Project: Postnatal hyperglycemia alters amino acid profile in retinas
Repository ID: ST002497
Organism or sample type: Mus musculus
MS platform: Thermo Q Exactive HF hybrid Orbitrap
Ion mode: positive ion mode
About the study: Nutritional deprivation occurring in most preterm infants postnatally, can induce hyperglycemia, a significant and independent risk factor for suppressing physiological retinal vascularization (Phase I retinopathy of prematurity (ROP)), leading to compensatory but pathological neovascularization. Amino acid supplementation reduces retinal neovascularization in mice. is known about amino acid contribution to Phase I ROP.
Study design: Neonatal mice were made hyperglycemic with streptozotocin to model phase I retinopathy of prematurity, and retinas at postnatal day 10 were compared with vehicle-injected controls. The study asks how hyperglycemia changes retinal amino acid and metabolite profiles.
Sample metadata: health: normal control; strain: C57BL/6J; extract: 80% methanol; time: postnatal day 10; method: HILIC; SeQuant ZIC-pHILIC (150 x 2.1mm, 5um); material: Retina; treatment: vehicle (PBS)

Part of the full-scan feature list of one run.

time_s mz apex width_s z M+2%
77 136.0871 4.3e4 7 - -
80 145.9855 7.1e4 154 - -
81 106.9720 4.5e4 129 - -
85 137.0823 5.1e4 5 - -
91 140.0819 4.7e5 6 - -
91 101.0715 4.3e5 6 - -
91 73.0768 4.2e5 6 - -
91 112.0874 3.7e5 6 - -
91 84.0563 2.7e5 6 - -
91 137.0823 2.4e5 6 - -
91 110.0717 2.4e5 6 - -
91 97.0766 1.9e5 6 - -
91 128.0821 1.7e5 6 - -
91 103.0871 1.5e5 6 - -
91 122.0716 1.4e5 6 - -
91 87.0560 1.4e5 6 - -
91 125.0824 1.2e5 141 - -
91 85.0767 1.2e5 6 - -
91 136.0871 1.1e5 6 - -
91 154.0975 1.0e5 6 - -
91 166.0975 9.3e4 146 - -
91 89.0716 9.3e4 6 - -
91 113.0714 9.1e4 6 - -
91 152.0818 8.2e4 6 - -
91 117.0662 8.0e4 6 - -
91 170.0924 7.8e4 7 - -
91 126.0665 7.6e4 6 - -
91 167.0928 7.3e4 6 - -
91 145.0972 7.0e4 6 - -
91 149.0822 6.8e4 6 - -
91 127.0869 6.2e4 6 - -
91 163.0978 6.0e4 6 - -
91 123.0668 5.8e4 10 - -
91 115.0870 5.4e4 6 - -
91 131.0817 5.4e4 10 - -
91 139.0979 5.3e4 8 - -
91 138.0664 5.2e4 6 - -
91 156.0768 5.1e4 6 - -
91 164.0931 5.0e4 13 - -
91 75.0560 4.9e4 6 - -
91 168.0688 4.5e4 6 - -
91 165.1135 4.4e4 21 - -
91 142.0976 4.2e4 10 - -
91 207.1240 4.1e4 55 - -
91 143.0816 4.1e4 6 - -
91 102.0667 4.0e4 6 - -
91 175.0979 3.9e4 11 - -
103 256.0588 7.2e4 129 - -
103 274.9100 3.9e4 127 - -
125 130.9666 4.6e4 131 - -
128 139.0179 1.5e5 131 - -
136 193.0947 1.3e5 117 1 -
137 98.0718 3.8e5 5 - -
137 73.0768 2.2e5 5 - -
137 101.0715 1.5e5 5 - -
137 140.0819 1.2e5 5 - -
137 250.0508 1.0e5 8 - -
137 128.0820 6.3e4 5 - -
137 168.0688 5.6e4 5 - -
137 87.0560 5.3e4 5 - -
137 103.0871 4.2e4 5 - -
140 858.5264 3.8e4 8 - -
142 627.5350 2.5e5 12 1 -
142 884.5443 6.8e4 12 1 -
142 909.5474 6.0e4 14 1 -
142 766.5597 5.5e4 7 1 -
142 840.5756 4.1e4 14 - -
144 662.5722 3.6e5 13 1 11
144 776.5598 3.1e5 21 1 18
144 790.5385 2.7e5 21 - -
144 880.5129 2.1e5 16 1 20
144 658.5409 1.7e5 11 1 -
144 812.5441 1.4e5 12 1 28
144 876.5601 1.2e5 16 1 -
144 634.5409 9.7e4 11 1 -
144 902.5759 8.8e4 9 1 -
144 364.2691 8.3e4 183 - -
144 725.5318 8.1e4 25 - -
144 686.5724 7.9e4 11 1 -
144 612.5567 7.0e4 14 1 -
144 790.5598 6.9e4 9 1 -
144 887.5646 6.8e4 14 - -
144 908.5443 5.8e4 11 - -
144 276.1076 5.5e4 155 - -
144 599.5035 5.1e4 12 - -
144 594.5825 5.1e4 14 - -
144 820.5852 4.6e4 13 1 -
144 660.5579 4.2e4 11 - -
144 212.0397 4.0e4 12 - -
144 586.5408 3.8e4 9 - -
146 566.5510 3.7e5 13 1 -
146 538.5197 2.9e5 13 1 -
146 774.5435 2.7e5 21 1 -
146 836.5223 1.6e5 21 1 -
146 752.5604 1.4e5 21 - -
146 680.4807 1.2e5 13 1 -
146 194.0845 1.1e5 40 - -
146 424.7502 9.7e4 13 2 -
146 814.6335 9.1e4 19 1 -
146 648.6295 8.9e4 11 1 -
146 719.5423 8.5e4 22 - -
146 862.6330 7.8e4 16 - -
146 564.5354 7.5e4 16 1 -
146 796.5858 7.3e4 18 - -
146 702.5439 6.5e4 19 - -
146 663.4541 5.9e4 11 1 -
146 548.5403 5.0e4 11 - -
146 857.5868 4.5e4 16 - -
146 520.5088 4.4e4 10 - -
146 762.5280 3.9e4 9 - -
146 625.5193 3.8e4 9 - -
146 610.5410 3.7e4 9 - -
147 628.1950 3.3e5 15 1 33
147 750.5443 1.9e5 25 1 -
147 744.5545 8.2e4 22 1 -
147 850.2513 6.3e4 13 - -
147 851.2518 6.0e4 11 1 -
147 654.3321 4.9e4 10 - -
147 638.3373 4.5e4 11 - -
147 437.4102 3.7e4 9 - -
149 702.2142 2.6e5 13 1 33
149 746.6061 2.6e5 20 1 -
149 776.2329 1.2e5 15 1 49
149 838.6336 1.2e5 16 1 -
149 740.5229 1.1e5 21 1 -
149 445.1200 1.0e5 12 - -
149 419.3153 8.7e4 26 - -
149 350.2064 8.5e4 17 - -
149 240.1421 6.1e4 138 - -
149 734.2142 5.8e4 19 - -
149 812.5220 4.7e4 13 - -
149 719.5785 4.4e4 18 - -
149 864.6477 4.2e4 10 - -
151 854.5699 2.5e5 16 1 -
151 463.1304 2.4e5 17 1 23
151 371.1010 2.4e5 17 1 -
151 724.5282 2.0e5 19 - -
151 754.5379 1.7e5 27 1 -
151 720.5548 1.6e5 22 1 -
151 364.3571 1.6e5 18 - -
151 830.5699 9.5e4 21 1 -
151 440.3157 6.8e4 10 - -
151 744.5902 6.5e4 15 - -
151 391.2839 6.2e4 17 - -
151 748.5860 6.1e4 15 - -
151 720.5910 6.0e4 22 - -
151 463.3318 5.7e4 15 - -
151 858.6029 5.5e4 13 - -
151 794.6062 5.3e4 15 1 -
151 716.5226 4.8e4 16 - -
151 863.6358 4.5e4 15 - -
151 334.4787 4.5e4 14 - -
151 476.3219 4.3e4 10 - -
151 416.3734 4.3e4 12 - -
151 860.6159 4.1e4 13 - -
151 907.6024 3.9e4 19 - -
151 762.5064 3.8e4 12 - -
151 926.2687 3.7e4 13 - -
152 389.1115 3.6e5 18 1 23
152 678.5072 3.3e5 19 1 -
152 406.1380 3.0e5 13 1 -
152 780.5544 2.9e5 20 1 -
152 366.3729 2.8e5 18 1 -
152 778.5386 2.4e5 17 1 -
152 804.5540 2.3e5 20 1 -
152 297.0823 2.0e5 18 - -
152 746.5705 1.9e5 21 1 -
152 405.2897 1.8e5 16 1 -
152 453.4051 1.7e5 17 1 -
152 354.3364 1.5e5 18 1 -
152 791.5420 1.5e5 21 - -
152 452.3215 1.1e5 15 - -
152 728.5219 1.1e5 30 - -
152 421.2849 1.0e5 21 - -
152 387.2793 9.5e4 15 - -
152 425.3734 8.8e4 15 - -
152 792.5899 8.2e4 15 - -
152 190.0712 7.6e4 15 - -
152 506.2540 7.2e4 15 - -
152 753.5632 6.6e4 21 - -
152 438.3788 6.5e4 10 - -
152 760.9677 6.1e4 13 - -
152 734.9324 5.5e4 13 - -
152 760.2108 5.2e4 15 - -
152 384.7718 5.1e4 10 2 -
152 768.5898 4.9e4 10 - -
152 363.3449 4.4e4 7 - -
154 565.3156 3.4e5 16 1 -
154 756.5535 3.1e5 38 1 -
154 283.1611 2.7e5 15 - -
154 300.1986 2.3e5 13 2 -
154 347.2479 1.8e5 18 1 -
154 312.3259 1.8e5 16 1 -
154 718.5389 1.6e5 24 - -
154 308.2944 7.9e4 19 - -
154 528.4109 7.9e4 14 - -
154 572.4370 6.2e4 13 - -
154 360.3259 5.7e4 14 - -
154 298.0818 4.9e4 13 - -
154 449.2655 4.4e4 15 - -
